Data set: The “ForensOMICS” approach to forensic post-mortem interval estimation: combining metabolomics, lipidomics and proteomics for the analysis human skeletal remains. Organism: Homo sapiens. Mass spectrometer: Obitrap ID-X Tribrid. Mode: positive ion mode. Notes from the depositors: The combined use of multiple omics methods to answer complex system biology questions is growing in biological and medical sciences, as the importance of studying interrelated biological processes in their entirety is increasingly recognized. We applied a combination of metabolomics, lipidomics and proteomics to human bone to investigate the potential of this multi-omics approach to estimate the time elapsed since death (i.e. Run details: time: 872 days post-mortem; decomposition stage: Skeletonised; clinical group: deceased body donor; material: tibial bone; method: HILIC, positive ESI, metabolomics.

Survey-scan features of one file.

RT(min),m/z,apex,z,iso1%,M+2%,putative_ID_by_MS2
2.00,587.365,5.7e5,2,78,-,
2.01,681.493,4.6e7,2,72,-,
2.01,623.451,2.5e7,2,73,-,
2.01,518.368,8.2e5,-,-,-,C27H52NO8+
2.01,340.248,7.7e5,-,-,-,C19H34NO4+
2.01,428.315,7.6e5,1,32,-,FA 18:2 amide of phenylalanine; C27H41NO3 [M+H]+
2.01,876.529,7.2e5,1,27,-,
2.01,288.216,6.3e5,-,-,-,C15H30NO4+
2.01,672.979,6.1e5,2,71,-,
2.01,448.341,5.6e5,-,-,-,
2.01,614.939,5.0e5,-,-,-,
2.02,426.300,6.0e5,-,-,-,C27H39NO3 [M+H]+
2.03,645.464,2.1e7,2,68,-,
2.03,316.256,5.6e5,-,-,-,
2.03,609.378,5.1e5,2,109,-,
2.04,703.506,4.1e7,2,77,-,
2.04,469.295,7.7e5,2,29,-,
2.04,694.992,7.3e5,2,59,-,
2.04,372.238,6.4e5,1,27,-,
2.05,725.519,4.0e7,2,80,-,
2.05,667.477,2.5e7,2,70,-,
2.05,491.308,7.0e5,2,56,-,
2.05,316.247,6.9e5,-,-,-,
2.06,689.490,2.5e7,2,75,-,
2.06,296.221,1.2e6,1,17,-,C17H30NO3+
2.06,345.209,6.1e5,-,-,-,
2.06,230.174,1.0e6,1,20,-,C12H24NO3+
2.06,212.164,6.7e5,-,-,-,C12H22NO2+
2.06,241.179,5.9e5,-,-,-,C14H25O3+
2.07,400.284,4.9e5,-,-,-,C25H38NO3+
2.08,769.545,4.5e7,2,88,-,
2.08,747.532,3.8e7,2,82,-,
2.08,711.504,3.0e7,2,76,-,
2.08,353.229,7.5e6,1,18,-,
2.08,519.041,2.6e6,3,102,-,
2.08,290.211,1.8e6,1,20,-,C18H28NO2+
2.08,513.321,9.1e5,2,48,-,
2.08,683.469,6.0e5,1,34,-,
2.08,274.201,5.3e5,-,-,-,
2.08,675.418,5.2e5,-,-,-,
2.09,791.558,4.3e7,2,80,-,
2.09,733.517,3.4e7,2,81,-,
2.09,533.717,1.2e7,3,91,-,
2.09,342.263,8.5e5,-,-,-,C19H36NO4+
2.09,675.475,7.8e5,2,74,-,
2.09,352.284,7.6e5,1,28,-,
2.09,660.504,7.5e5,1,48,-,
2.09,697.488,7.2e5,2,77,-,
2.09,653.462,7.1e5,2,76,-,
2.09,350.269,7.0e5,-,-,-,
2.09,528.041,6.6e5,3,95,-,
2.10,755.529,2.4e7,2,81,-,
2.10,535.334,1.0e6,2,58,-,
2.11,813.571,2.4e7,2,83,-,
2.11,548.392,1.8e7,3,89,-,
2.11,777.543,1.6e7,2,87,-,
2.11,306.206,6.2e6,1,21,-,C18H28NO3+
2.11,310.237,3.0e6,1,16,-,C18H32NO3+
2.11,509.698,2.2e6,3,76,-,
2.11,278.211,1.9e6,-,-,-,C17H28NO2+
2.11,557.347,1.3e6,2,47,-,
2.11,579.360,8.6e5,2,71,-,
2.11,256.190,8.1e5,-,-,-,
2.11,300.216,7.7e5,-,-,-,
2.11,239.164,7.1e5,-,-,-,
2.11,294.206,6.9e5,-,-,-,
2.11,719.501,6.6e5,2,46,-,
2.11,185.117,5.5e5,-,-,-,
2.11,322.237,5.4e5,-,-,-,C19H32NO3+
2.12,563.067,1.5e7,3,90,-,
2.12,524.373,6.3e6,3,82,-,
2.12,462.321,1.2e6,1,27,-,C27H44NO5+
2.12,557.391,7.6e5,3,65,-,
2.13,835.584,1.3e7,2,92,-,
2.14,333.263,3.1e7,1,20,3,C18H37O5+
2.14,315.252,2.0e7,1,19,2,C18H35O4+
2.14,857.597,9.5e6,2,95,-,
2.14,799.555,9.2e6,2,86,-,
2.14,665.518,5.8e6,1,31,-,C36H73O10+
2.14,355.245,5.2e6,-,-,-,
2.14,173.460,3.4e6,-,-,-,
2.14,264.195,1.6e6,-,-,-,C16H26NO2+
2.14,331.247,1.5e6,1,17,-,
2.14,261.221,1.3e6,-,-,-,C18H29O+
2.14,687.500,9.9e5,-,-,-,
2.14,216.159,8.4e5,-,-,-,
2.14,336.252,7.1e5,-,-,-,
2.14,542.716,7.0e5,3,111,-,
2.14,572.067,6.7e5,-,-,-,
2.14,601.373,5.0e5,-,-,-,
2.15,297.242,4.3e7,1,19,2,C18H33O3+
2.15,279.231,2.2e7,1,20,2,C18H31O2+
2.15,577.743,1.1e7,3,114,-,
2.15,821.569,7.1e6,2,79,-,
2.15,539.048,6.8e6,3,103,-,
2.15,553.724,6.1e6,3,99,-,
2.15,879.610,5.9e6,2,101,-,
2.15,222.148,3.2e6,1,10,-,C13H20NO2+
2.15,358.258,7.5e5,-,-,-,
2.15,352.248,6.4e5,-,-,-,
2.15,338.268,5.7e5,-,-,-,
2.15,363.253,5.5e5,-,-,-,
2.15,323.232,5.4e5,-,-,-,
2.15,243.210,5.1e5,-,-,-,
2.15,409.306,5.1e5,-,-,-,
2.16,592.418,9.0e6,3,92,-,
2.16,308.221,6.7e6,1,20,-,C18H30NO3+
2.16,292.226,6.3e6,1,20,-,C18H30NO2+
2.16,569.068,2.3e6,-,-,-,
2.16,319.226,1.3e6,1,21,-,C20H31O3+
2.16,329.231,9.0e5,-,-,-,
2.16,370.259,7.7e5,-,-,-,
2.16,250.180,6.2e5,-,-,-,
2.16,340.211,5.8e5,-,-,-,
2.16,518.697,5.2e5,-,-,-,
2.16,342.227,5.0e5,-,-,-,
2.16,111.091,5.0e5,-,-,-,
2.17,663.503,1.8e6,1,34,-,
2.18,569.402,9.0e5,-,-,-,
2.18,337.237,8.6e5,-,-,-,
2.18,327.216,7.8e5,1,17,-,
2.18,208.133,7.6e5,-,-,-,
2.18,345.227,6.4e5,-,-,-,
2.18,236.164,6.4e5,-,-,-,
2.18,356.243,5.2e5,-,-,-,
2.19,568.399,4.2e6,3,90,-,
2.19,326.232,1.9e6,1,22,-,
2.19,195.137,1.6e6,1,14,-,C12H19O2+
2.19,213.148,1.2e6,1,12,-,C12H21O3+
2.19,335.221,1.0e6,-,-,-,C20H31O4+
2.19,275.200,9.6e5,-,-,-,
2.19,301.216,6.3e5,-,-,-,
2.20,326.377,8.0e6,1,23,-,
2.20,295.226,6.8e6,1,19,-,C18H31O3+
2.20,607.094,6.3e6,3,98,-,
2.20,901.623,5.7e6,2,92,-,
2.20,843.581,4.7e6,2,99,-,
2.20,865.595,3.7e6,2,99,-,
2.20,155.106,2.3e6,1,9,-,C9H15O2+
2.20,173.117,2.0e6,1,11,-,
2.20,330.263,1.1e6,1,18,-,
2.20,302.232,6.2e5,-,-,-,
2.22,348.274,1.2e7,1,21,3,
2.22,324.216,7.9e6,1,20,2,C18H30NO4+
2.22,353.230,5.7e6,1,19,-,
2.22,583.075,3.9e6,3,84,-,
2.22,351.214,1.1e6,1,20,-,
2.22,683.469,1.1e6,1,41,-,
2.22,126.055,8.8e5,-,-,-,C6H8NO2+
2.22,346.258,7.3e5,1,29,-,
2.22,109.101,7.1e5,-,-,-,
2.22,184.133,6.5e5,-,-,-,
2.23,622.772,1.4e6,-,-,-,
2.23,332.330,7.2e5,1,30,-,
2.23,235.169,4.9e5,-,-,-,
2.25,636.445,6.4e6,3,106,-,
2.25,621.769,6.3e6,3,95,-,
2.25,923.637,5.8e6,2,93,-,
2.25,945.650,5.6e6,2,86,-,
2.25,597.750,5.3e6,3,97,-,
2.25,887.608,5.2e6,2,95,-,
2.25,612.425,3.2e6,3,124,-,
2.25,909.621,3.1e6,2,103,-,
2.25,304.299,2.8e6,1,23,-,
2.25,967.663,2.4e6,2,103,-,
2.25,572.466,2.3e6,1,37,-,
2.25,402.285,1.1e6,-,-,-,
2.25,652.123,1.0e6,-,-,-,
2.25,289.154,1.0e6,1,17,-,
2.25,544.435,9.7e5,1,31,-,
2.25,867.100,8.9e5,-,-,-,
2.25,613.428,8.8e5,-,-,-,
2.25,570.451,8.8e5,1,38,-,
2.25,298.346,8.1e5,-,-,-,
2.25,393.225,7.7e5,-,-,-,
2.25,588.461,6.7e5,-,-,-,
2.25,284.331,5.5e5,-,-,-,
2.25,392.316,5.3e5,-,-,-,
2.28,173.461,1.0e6,-,-,-,
2.28,256.299,6.4e5,1,23,-,C17H38N+
2.29,613.094,1.7e6,-,-,-,
2.29,367.209,1.0e6,1,24,-,
2.30,651.120,3.4e6,3,117,-,
2.30,266.136,2.4e6,1,12,-,
2.30,627.101,2.3e6,3,99,-,
2.30,931.634,1.5e6,2,104,-,
2.30,968.666,1.1e6,-,-,-,
2.30,969.167,5.8e5,-,-,-,
2.31,226.143,2.4e6,1,12,-,C12H20NO3+
2.31,244.154,1.7e6,1,13,-,C12H22NO4+
2.31,227.127,1.0e6,1,15,-,C12H19O4+
2.31,191.106,8.5e5,1,13,-,C12H15O2+
2.31,209.117,8.3e5,1,14,-,C12H17O3+
2.32,114.091,5.2e5,-,-,-,C6H12NO+
2.34,665.795,2.6e6,3,112,-,
2.34,641.776,2.3e6,3,99,-,
2.34,989.676,1.4e6,2,106,-,
2.34,336.253,7.5e5,1,19,-,C20H34NO3+
2.34,382.332,6.0e5,1,31,-,
2.34,222.148,5.0e5,-,-,-,
